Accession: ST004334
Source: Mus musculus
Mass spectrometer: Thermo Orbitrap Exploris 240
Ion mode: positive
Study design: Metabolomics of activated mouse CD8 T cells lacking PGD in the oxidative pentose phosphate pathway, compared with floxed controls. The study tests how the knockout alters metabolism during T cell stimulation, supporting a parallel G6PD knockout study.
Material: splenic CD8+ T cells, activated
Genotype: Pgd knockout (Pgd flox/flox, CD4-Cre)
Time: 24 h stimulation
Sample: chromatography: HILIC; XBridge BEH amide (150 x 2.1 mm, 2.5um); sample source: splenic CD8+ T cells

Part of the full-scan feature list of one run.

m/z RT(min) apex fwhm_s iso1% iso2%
239.142 1.59 3.3e4 8 - -
133.086 1.72 3.1e5 6 - -
239.141 1.77 3.8e4 42 - -
202.078 1.79 5.4e5 25 - -
371.352 1.79 2.9e5 6 24 -
393.333 1.79 6.8e4 6 - -
389.362 1.81 1.7e5 6 21 -
388.378 1.81 8.5e4 8 - -
491.292 1.83 1.7e5 7 30 -
486.346 1.85 3.4e5 9 26 -
520.355 1.85 5.1e4 9 - -
458.314 1.85 4.2e4 6 - -
136.112 1.87 6.9e5 61 - -
492.324 1.87 5.6e5 8 33 5
566.303 1.87 3.7e5 6 25 6
508.318 1.87 8.6e4 6 34 -
475.297 1.87 7.0e4 9 - -
440.267 1.87 4.0e4 8 - -
260.082 1.87 3.9e4 10 - -
202.078 1.89 6.5e5 17 - -
509.279 1.89 5.7e5 9 33 5
604.411 1.89 3.5e5 9 31 -
574.366 1.89 3.3e5 10 33 -
610.332 1.89 1.6e5 9 33 -
345.231 1.89 1.5e5 37 - -
582.301 1.89 1.5e5 9 33 -
608.372 1.89 1.4e5 9 41 -
210.899 1.89 1.4e5 9 - -
618.439 1.89 1.3e5 8 34 -
525.253 1.89 1.1e5 9 31 -
212.897 1.89 9.9e4 11 - -
652.379 1.89 8.4e4 6 39 -
583.330 1.89 7.6e4 5 - -
201.159 1.89 6.0e4 14 - -
634.434 1.89 4.8e4 8 40 -
304.175 1.89 4.7e4 16 - -
155.118 1.89 4.7e4 14 - -
386.363 1.89 4.6e4 10 - -
153.138 1.89 4.5e4 11 - -
518.340 1.89 4.3e4 9 - -
